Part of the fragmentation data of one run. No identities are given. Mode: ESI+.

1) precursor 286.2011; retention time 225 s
mass | rel_int
--- | ---
85.029 | 357
97.100 | 32
102.092 | 29
103.097 | 20
107.087 | 20
125.095 | 32
126.100 | 20
130.077 | 22
144.107 | 35
162.975 | 28
165.990 | 22
185.082 | 21
210.111 | 24
227.129 | 165
229.064 | 24
278.018 | 28
284.147 | 28
286.204 | 999

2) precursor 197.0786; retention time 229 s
mass | rel_int
--- | ---
85.060 | 167
97.100 | 114
123.082 | 192
127.034 | 171
131.958 | 167
133.064 | 117
135.963 | 89
136.113 | 121
137.094 | 114
150.008 | 114
152.959 | 121
163.151 | 146
169.161 | 114
172.977 | 171
180.995 | 132
181.021 | 110
191.054 | 213
197.080 | 999

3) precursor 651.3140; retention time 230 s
mass | rel_int
--- | ---
116.036 | 102
120.080 | 112
155.080 | 328
159.079 | 71
171.078 | 76
185.088 | 129
191.095 | 71
263.138 | 351
302.147 | 102
350.172 | 99
371.170 | 133
389.175 | 155
397.969 | 76
424.189 | 71
607.624 | 76
634.323 | 74
647.648 | 79
651.318 | 999

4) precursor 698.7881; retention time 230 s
mass | rel_int
--- | ---
120.081 | 999
121.085 | 211
167.109 | 160
177.086 | 907
213.049 | 204
240.137 | 235
250.085 | 214
309.169 | 190
325.163 | 194
406.652 | 170
411.157 | 200
425.291 | 163
464.176 | 163
523.725 | 224
603.105 | 177
610.111 | 241
610.750 | 275
649.271 | 197

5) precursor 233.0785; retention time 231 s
mass | rel_int
--- | ---
102.090 | 458
125.988 | 583
133.035 | 555
139.076 | 486
140.980 | 375
145.073 | 222
163.000 | 167
163.977 | 666
171.995 | 639
172.980 | 833
173.116 | 402
181.033 | 375
187.109 | 486
207.102 | 694
211.019 | 541
215.127 | 999
216.127 | 583
218.924 | 347

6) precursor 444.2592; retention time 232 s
mass | rel_int
--- | ---
115.039 | 78
123.116 | 109
124.121 | 86
166.088 | 52
173.080 | 181
194.092 | 46
216.122 | 411
217.125 | 52
230.135 | 146
234.084 | 50
249.115 | 50
253.146 | 49
309.029 | 46
323.180 | 62
347.127 | 55
370.009 | 55
441.788 | 77
444.258 | 999

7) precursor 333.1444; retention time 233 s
mass | rel_int
--- | ---
119.072 | 209
156.060 | 280
160.079 | 213
174.096 | 301
184.137 | 201
186.093 | 372
191.082 | 999
203.114 | 184
212.927 | 184
213.103 | 184
216.110 | 334
227.079 | 209
232.124 | 226
265.161 | 213
269.121 | 205
291.129 | 184
331.205 | 213
333.149 | 861

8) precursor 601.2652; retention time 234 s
mass | rel_int
--- | ---
86.096 | 112
120.082 | 167
173.131 | 517
199.121 | 103
202.133 | 128
212.098 | 194
224.102 | 237
225.103 | 248
227.114 | 231
239.117 | 215
255.114 | 990
280.137 | 130
283.107 | 121
285.124 | 431
301.119 | 320
302.122 | 210
554.069 | 116
601.270 | 999

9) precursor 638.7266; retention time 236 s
mass | rel_int
--- | ---
93.044 | 133
120.079 | 280
122.085 | 137
132.101 | 133
166.085 | 140
207.046 | 123
284.133 | 175
286.037 | 133
319.042 | 127
325.104 | 157
337.152 | 195
363.971 | 144
386.119 | 147
397.240 | 133
407.122 | 140
546.786 | 178
625.184 | 130
638.726 | 999

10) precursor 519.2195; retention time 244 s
mass | rel_int
--- | ---
124.088 | 89
126.068 | 99
147.001 | 99
158.913 | 103
199.021 | 184
244.965 | 103
247.080 | 93
260.111 | 87
285.012 | 112
333.021 | 112
343.190 | 732
344.191 | 259
408.028 | 97
428.165 | 103
474.508 | 89
496.914 | 99
507.501 | 201
519.224 | 999

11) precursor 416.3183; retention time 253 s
mass | rel_int
--- | ---
127.057 | 26
137.059 | 25
173.975 | 28
211.132 | 40
212.112 | 27
225.097 | 38
246.912 | 26
250.098 | 27
267.090 | 27
271.142 | 55
299.140 | 186
300.140 | 44
314.248 | 27
342.283 | 32
346.168 | 28
353.663 | 26
375.105 | 27
416.318 | 999

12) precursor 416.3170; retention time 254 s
mass | rel_int
--- | ---
80.947 | 75
195.113 | 37
239.119 | 45
240.131 | 46
245.105 | 40
254.084 | 50
271.140 | 50
277.109 | 43
297.102 | 47
299.140 | 715
300.142 | 105
339.213 | 44
351.108 | 56
353.119 | 41
365.191 | 45
366.073 | 47
400.152 | 46
416.318 | 999

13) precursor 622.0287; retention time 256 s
mass | rel_int
--- | ---
122.002 | 33
184.076 | 29
245.940 | 45
247.934 | 58
265.944 | 28
269.933 | 65
289.942 | 101
322.028 | 32
329.956 | 42
393.967 | 29
409.198 | 39
413.969 | 33
455.987 | 41
477.998 | 30
478.017 | 32
540.001 | 133
558.006 | 42
622.032 | 999

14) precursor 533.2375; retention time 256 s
mass | rel_int
--- | ---
89.060 | 192
188.114 | 92
199.128 | 98
209.153 | 114
223.130 | 111
274.116 | 107
276.988 | 87
292.149 | 87
303.227 | 94
343.176 | 122
344.943 | 87
357.202 | 201
357.960 | 105
405.089 | 103
495.094 | 85
505.699 | 107
516.814 | 107
533.237 | 999

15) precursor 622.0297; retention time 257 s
mass | rel_int
--- | ---
129.105 | 38
184.072 | 58
185.950 | 42
210.980 | 32
228.910 | 52
241.937 | 37
245.935 | 69
250.920 | 31
263.930 | 35
269.932 | 50
331.947 | 39
353.959 | 35
476.002 | 67
477.998 | 39
540.009 | 133
541.007 | 43
558.011 | 64
622.031 | 999

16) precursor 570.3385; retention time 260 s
mass | rel_int
--- | ---
75.962 | 531
110.071 | 734
133.087 | 557
144.064 | 569
184.073 | 999
263.163 | 544
290.033 | 607
308.195 | 569
353.180 | 721
380.945 | 544
412.347 | 620
452.245 | 658
456.966 | 519
477.760 | 506
486.706 | 582
552.341 | 670
568.275 | 557
568.319 | 569

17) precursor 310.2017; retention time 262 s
mass | rel_int
--- | ---
79.055 | 22
81.068 | 23
83.086 | 17
85.028 | 408
86.032 | 26
111.045 | 16
121.105 | 66
123.120 | 17
144.104 | 31
149.097 | 75
185.789 | 19
251.127 | 131
252.132 | 26
262.125 | 26
266.094 | 19
277.200 | 16
281.113 | 25
310.204 | 999

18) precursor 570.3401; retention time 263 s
mass | rel_int
--- | ---
102.068 | 159
104.108 | 285
117.063 | 170
133.088 | 464
163.076 | 163
179.088 | 166
184.075 | 971
185.077 | 210
221.143 | 159
235.043 | 202
315.250 | 186
334.987 | 174
364.006 | 159
391.128 | 202
398.126 | 242
412.213 | 321
432.889 | 190
570.334 | 999

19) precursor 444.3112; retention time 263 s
mass | rel_int
--- | ---
81.067 | 70
136.078 | 83
195.078 | 55
202.110 | 58
206.185 | 51
240.136 | 70
240.903 | 51
254.140 | 61
271.054 | 55
287.137 | 59
295.197 | 55
299.140 | 231
316.911 | 84
346.986 | 75
370.274 | 98
372.290 | 53
419.280 | 75
444.310 | 999

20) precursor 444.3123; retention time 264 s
mass | rel_int
--- | ---
86.085 | 104
129.068 | 141
136.933 | 98
140.951 | 138
141.019 | 98
179.010 | 110
213.043 | 107
227.101 | 120
227.153 | 135
230.107 | 123
253.195 | 107
259.137 | 110
280.939 | 123
325.014 | 159
382.094 | 107
385.203 | 230
430.329 | 215
444.314 | 999

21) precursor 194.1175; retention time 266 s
mass | rel_int
--- | ---
125.962 | 177
133.065 | 278
135.001 | 46
135.102 | 219
136.046 | 110
138.067 | 282
147.118 | 139
149.019 | 105
149.963 | 156
153.077 | 139
162.044 | 177
163.039 | 114
176.071 | 143
178.072 | 135
178.993 | 152
194.120 | 999

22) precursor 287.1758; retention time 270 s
mass | rel_int
--- | ---
85.028 | 397
101.064 | 109
109.034 | 169
116.065 | 169
116.998 | 112
125.986 | 122
140.062 | 109
172.113 | 999
173.118 | 159
177.133 | 125
211.130 | 172
221.100 | 128
224.141 | 153
229.220 | 140
232.088 | 119
255.010 | 200
276.048 | 112
287.177 | 883

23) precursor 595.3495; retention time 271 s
mass | rel_int
--- | ---
83.022 | 74
86.098 | 43
104.106 | 74
166.087 | 43
184.074 | 230
278.995 | 45
285.160 | 142
303.174 | 75
345.181 | 551
346.184 | 191
470.266 | 682
471.272 | 155
503.839 | 43
576.337 | 48
592.327 | 67
592.959 | 62
593.328 | 98
595.352 | 999

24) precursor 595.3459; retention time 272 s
mass | rel_int
--- | ---
120.082 | 94
184.074 | 999
205.099 | 88
241.084 | 88
241.155 | 88
260.213 | 85
285.157 | 152
329.181 | 83
345.179 | 184
401.066 | 98
422.161 | 85
428.009 | 131
470.257 | 88
574.304 | 111
575.310 | 144
589.823 | 106
592.320 | 229
595.348 | 338

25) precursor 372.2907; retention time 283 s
mass | rel_int
--- | ---
98.986 | 172
115.040 | 177
140.064 | 220
148.117 | 172
163.154 | 190
164.923 | 220
173.039 | 194
230.034 | 155
247.206 | 224
255.209 | 323
263.075 | 190
282.143 | 172
291.174 | 181
315.129 | 164
328.215 | 164
328.297 | 237
344.931 | 172
372.290 | 999

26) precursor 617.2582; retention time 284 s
mass | rel_int
--- | ---
104.110 | 493
145.100 | 315
154.938 | 296
182.969 | 414
184.073 | 999
207.090 | 434
227.932 | 302
230.931 | 355
235.096 | 447
245.939 | 427
255.147 | 342
267.945 | 388
274.942 | 348
290.927 | 703
371.128 | 289
478.212 | 322
480.213 | 539
539.996 | 335

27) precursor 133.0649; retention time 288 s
mass | rel_int
--- | ---
86.095 | 179
91.057 | 41
98.989 | 62
105.068 | 162
123.081 | 48
133.064 | 999

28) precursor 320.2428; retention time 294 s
mass | rel_int
--- | ---
98.978 | 44
113.966 | 36
115.058 | 40
119.086 | 37
145.102 | 41
159.121 | 45
170.154 | 999
171.159 | 107
201.054 | 153
202.056 | 51
204.086 | 38
207.033 | 40
216.009 | 43
252.127 | 41
259.069 | 40
275.930 | 55
291.088 | 37
300.138 | 44

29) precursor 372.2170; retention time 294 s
mass | rel_int
--- | ---
111.045 | 93
168.089 | 111
177.039 | 108
189.108 | 98
189.129 | 95
207.136 | 157
247.088 | 98
255.165 | 113
266.151 | 147
276.111 | 157
285.111 | 95
287.038 | 95
301.074 | 98
334.662 | 100
338.125 | 93
349.158 | 95
370.180 | 155
372.220 | 999

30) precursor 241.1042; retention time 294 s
mass | rel_int
--- | ---
81.999 | 161
92.974 | 112
93.056 | 126
121.991 | 130
130.995 | 119
141.131 | 116
145.011 | 133
153.097 | 133
157.003 | 137
165.086 | 130
169.084 | 123
180.114 | 126
183.096 | 144
194.159 | 112
205.125 | 109
217.957 | 147
220.070 | 123
241.104 | 999

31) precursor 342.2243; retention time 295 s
mass | rel_int
--- | ---
82.946 | 137
107.054 | 137
157.170 | 97
195.058 | 105
212.121 | 102
217.959 | 157
221.935 | 94
231.054 | 100
235.102 | 102
247.080 | 97
263.052 | 108
265.256 | 100
267.960 | 140
299.142 | 102
299.295 | 114
308.663 | 105
334.133 | 102
342.225 | 999

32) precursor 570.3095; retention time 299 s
mass | rel_int
--- | ---
157.068 | 204
184.076 | 504
248.918 | 232
300.996 | 200
332.058 | 218
365.286 | 227
394.321 | 486
395.314 | 291
412.319 | 681
413.325 | 281
430.331 | 436
467.331 | 272
472.355 | 272
473.342 | 259
510.284 | 681
512.288 | 241
568.333 | 209
570.315 | 999

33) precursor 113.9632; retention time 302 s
mass | rel_int
--- | ---
92.011 | 33
113.963 | 999

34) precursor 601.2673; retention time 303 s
mass | rel_int
--- | ---
86.056 | 149
104.106 | 196
165.156 | 179
253.133 | 192
257.130 | 175
283.113 | 199
285.121 | 233
290.259 | 162
295.146 | 152
299.137 | 918
300.146 | 199
353.030 | 152
385.088 | 165
389.007 | 159
392.060 | 162
583.256 | 300
599.243 | 186
601.262 | 999

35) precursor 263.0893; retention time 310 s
mass | rel_int
--- | ---
78.067 | 84
92.064 | 97
109.071 | 106
147.001 | 100
149.005 | 100
163.105 | 103
168.058 | 128
172.038 | 190
177.023 | 103
191.023 | 115
197.013 | 122
197.115 | 162
199.104 | 119
200.095 | 106
208.095 | 228
215.028 | 109
223.093 | 112
263.091 | 999

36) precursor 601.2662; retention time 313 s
mass | rel_int
--- | ---
104.106 | 295
135.116 | 61
184.073 | 367
193.090 | 55
221.114 | 58
231.145 | 66
245.125 | 57
255.114 | 80
255.149 | 146
299.140 | 999
300.143 | 301
303.133 | 98
323.122 | 59
402.778 | 57
430.141 | 57
564.308 | 120
582.310 | 63
598.304 | 101

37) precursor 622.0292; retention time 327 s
mass | rel_int
--- | ---
86.096 | 40
164.962 | 40
184.075 | 47
186.960 | 42
229.921 | 56
246.919 | 53
311.007 | 37
311.947 | 65
329.960 | 34
339.270 | 34
351.956 | 45
352.941 | 35
393.988 | 49
414.301 | 61
432.312 | 118
475.995 | 59
540.007 | 118
622.027 | 999

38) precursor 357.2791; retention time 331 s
mass | rel_int
--- | ---
85.028 | 163
105.091 | 155
121.100 | 351
122.024 | 192
127.066 | 142
144.064 | 171
149.131 | 159
181.081 | 213
189.174 | 192
201.169 | 201
212.876 | 163
226.889 | 142
233.038 | 171
243.109 | 146
252.813 | 167
270.013 | 226
331.134 | 150
357.282 | 999

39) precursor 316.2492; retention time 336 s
mass | rel_int
--- | ---
79.900 | 72
85.028 | 653
86.033 | 100
88.027 | 76
95.089 | 78
184.039 | 86
195.137 | 260
209.101 | 74
222.980 | 82
237.152 | 92
251.127 | 82
255.158 | 383
257.173 | 252
267.102 | 78
277.138 | 82
296.122 | 104
314.142 | 233
316.250 | 999

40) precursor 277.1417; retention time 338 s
mass | rel_int
--- | ---
98.050 | 57
100.931 | 49
121.066 | 60
123.118 | 62
134.958 | 71
143.037 | 58
147.040 | 55
165.145 | 60
172.091 | 62
175.122 | 109
190.008 | 64
191.028 | 57
195.064 | 55
201.042 | 86
237.015 | 82
262.054 | 67
275.281 | 102
277.139 | 999

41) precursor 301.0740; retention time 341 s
mass | rel_int
--- | ---
81.072 | 180
90.902 | 106
131.084 | 110
167.140 | 120
192.920 | 157
196.003 | 175
198.093 | 124
198.122 | 157
222.198 | 129
223.132 | 152
230.945 | 170
235.137 | 249
243.011 | 147
258.248 | 175
270.011 | 193
273.257 | 198
291.916 | 147
301.077 | 999

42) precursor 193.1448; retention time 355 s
mass | rel_int
--- | ---
82.068 | 56
83.073 | 999
96.082 | 74
108.914 | 57
110.097 | 69
121.100 | 56
127.000 | 98
132.005 | 66
135.043 | 62
138.069 | 78
138.135 | 54
150.016 | 59
152.971 | 68
158.055 | 74
160.070 | 60
163.087 | 62
177.035 | 77
178.050 | 72

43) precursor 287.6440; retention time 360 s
mass | rel_int
--- | ---
99.036 | 340
119.084 | 475
126.957 | 388
128.996 | 388
139.111 | 398
143.121 | 611
171.041 | 466
177.009 | 359
184.080 | 999
189.038 | 349
206.026 | 369
243.213 | 388
247.069 | 378
251.188 | 349
255.999 | 340
270.964 | 398
279.142 | 417
280.136 | 466

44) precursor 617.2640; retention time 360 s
mass | rel_int
--- | ---
104.111 | 305
208.130 | 300
237.108 | 266
251.115 | 272
257.125 | 361
291.934 | 266
299.140 | 494
313.112 | 272
329.957 | 294
477.991 | 483
480.216 | 289
483.399 | 294
494.192 | 289
499.239 | 289
540.008 | 999
581.232 | 505
599.250 | 710
600.247 | 427

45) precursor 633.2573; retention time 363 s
mass | rel_int
--- | ---
225.101 | 136
227.117 | 88
239.114 | 67
240.126 | 55
241.102 | 46
241.131 | 50
253.130 | 55
255.109 | 61
271.142 | 70
284.111 | 82
299.140 | 779
300.136 | 82
301.120 | 55
326.132 | 51
327.141 | 88
429.162 | 120
456.310 | 74
633.260 | 999

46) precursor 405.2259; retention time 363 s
mass | rel_int
--- | ---
99.045 | 100
119.050 | 105
128.059 | 107
129.056 | 127
135.082 | 92
145.065 | 125
163.075 | 92
168.985 | 115
207.161 | 122
221.115 | 237
239.097 | 130
268.212 | 95
271.141 | 110
295.144 | 110
316.185 | 95
370.283 | 102
403.207 | 234
405.228 | 999

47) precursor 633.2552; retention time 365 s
mass | rel_int
--- | ---
104.107 | 54
182.095 | 49
184.072 | 66
187.091 | 51
197.105 | 53
239.113 | 53
255.113 | 219
271.142 | 83
286.131 | 66
297.122 | 52
299.138 | 593
300.144 | 191
326.125 | 66
409.158 | 57
411.159 | 53
427.147 | 93
570.235 | 55
633.255 | 999

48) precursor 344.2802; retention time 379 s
mass | rel_int
--- | ---
85.029 | 790
109.066 | 134
137.098 | 162
153.125 | 142
154.972 | 134
165.094 | 142
183.165 | 194
193.118 | 138
209.078 | 134
213.028 | 146
233.158 | 166
285.992 | 201
291.189 | 138
303.122 | 130
307.197 | 134
314.053 | 162
325.267 | 209
344.284 | 999

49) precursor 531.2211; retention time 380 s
mass | rel_int
--- | ---
86.095 | 39
104.106 | 82
124.998 | 33
145.100 | 21
184.073 | 207
195.007 | 23
269.107 | 21
287.202 | 33
309.182 | 108
310.186 | 39
355.189 | 298
356.190 | 36
394.200 | 27
440.695 | 28
465.234 | 31
485.222 | 33
518.308 | 22
531.222 | 999

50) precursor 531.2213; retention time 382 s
mass | rel_int
--- | ---
86.096 | 185
104.105 | 370
139.152 | 85
145.055 | 87
161.136 | 137
175.150 | 82
184.075 | 782
248.025 | 87
275.149 | 80
355.141 | 117
355.181 | 92
356.196 | 162
436.088 | 105
459.248 | 80
468.004 | 85
515.323 | 82
516.305 | 130
531.223 | 999

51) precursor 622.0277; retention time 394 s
mass | rel_int
--- | ---
158.975 | 45
167.999 | 40
184.075 | 37
212.914 | 51
227.938 | 40
229.922 | 55
246.921 | 38
255.208 | 38
270.981 | 34
287.946 | 62
309.951 | 56
393.965 | 38
411.986 | 37
475.992 | 85
477.985 | 45
540.008 | 150
558.018 | 47
622.028 | 999

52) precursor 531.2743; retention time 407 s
mass | rel_int
--- | ---
83.049 | 22
111.045 | 40
118.086 | 44
119.086 | 999
120.089 | 112
133.065 | 111
135.080 | 45
263.129 | 117
397.200 | 42
411.180 | 21
531.274 | 118

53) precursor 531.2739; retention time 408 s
mass | rel_int
--- | ---
91.054 | 30
118.088 | 49
119.086 | 999
120.089 | 118
129.056 | 22
133.065 | 120
134.067 | 21
135.080 | 35
177.091 | 20
263.127 | 102
397.205 | 27
531.277 | 61

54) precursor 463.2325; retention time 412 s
mass | rel_int
--- | ---
99.004 | 56
131.054 | 59
149.062 | 135
157.067 | 72
184.073 | 384
188.087 | 48
191.105 | 804
192.110 | 125
199.116 | 66
205.122 | 470
217.121 | 328
231.135 | 67
245.159 | 227
246.149 | 74
287.202 | 999
288.202 | 253
297.182 | 104
385.160 | 58

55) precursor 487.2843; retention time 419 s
mass | rel_int
--- | ---
86.099 | 42
104.107 | 999
105.116 | 43
146.981 | 261
184.073 | 159
279.242 | 44
285.242 | 230
311.122 | 42
327.984 | 41
420.107 | 46
431.217 | 878
432.220 | 194
450.300 | 82
451.298 | 83
457.753 | 109
458.251 | 45
485.357 | 74
487.281 | 646

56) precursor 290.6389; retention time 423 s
mass | rel_int
--- | ---
82.073 | 316
86.094 | 333
92.985 | 391
96.093 | 316
98.985 | 283
110.976 | 316
112.991 | 408
125.000 | 433
136.932 | 599
141.132 | 308
184.076 | 583
186.949 | 500
186.990 | 291
194.980 | 350
197.952 | 283
198.973 | 291
240.101 | 999
249.189 | 408

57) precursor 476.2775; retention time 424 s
mass | rel_int
--- | ---
80.947 | 338
95.084 | 266
104.107 | 338
123.114 | 175
124.999 | 257
149.131 | 315
155.070 | 180
184.073 | 999
261.219 | 207
304.259 | 239
335.257 | 544
336.263 | 360
354.210 | 216
415.217 | 234
450.271 | 180
457.342 | 194
458.266 | 387
476.281 | 653

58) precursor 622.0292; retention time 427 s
mass | rel_int
--- | ---
104.109 | 67
137.100 | 40
144.094 | 38
182.968 | 52
202.989 | 37
229.921 | 75
248.920 | 97
263.169 | 38
268.983 | 57
274.931 | 46
329.964 | 40
455.993 | 85
477.992 | 101
481.228 | 60
540.006 | 60
597.347 | 38
619.425 | 41
622.027 | 999

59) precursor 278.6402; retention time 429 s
mass | rel_int
--- | ---
86.098 | 345
104.107 | 560
112.991 | 439
131.004 | 364
133.065 | 756
149.137 | 345
152.973 | 383
166.067 | 355
167.040 | 299
171.950 | 420
181.005 | 401
184.073 | 999
192.063 | 383
195.078 | 299
240.099 | 681
252.148 | 345
258.048 | 560
267.120 | 318

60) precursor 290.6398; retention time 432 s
mass | rel_int
--- | ---
86.096 | 586
95.083 | 999
112.993 | 609
124.997 | 459
131.006 | 344
137.887 | 402
162.948 | 815
177.165 | 344
184.078 | 517
193.125 | 390
211.099 | 368
216.984 | 402
229.015 | 368
242.103 | 562
247.123 | 792
262.137 | 368
288.159 | 551
289.139 | 368

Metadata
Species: Homo sapiens
Mass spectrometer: maXis 4G
Preparation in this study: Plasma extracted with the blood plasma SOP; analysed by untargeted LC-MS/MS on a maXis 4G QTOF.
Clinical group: healthy
Material: blood plasma
Dataset: Nobel twin study blood plasma
Repository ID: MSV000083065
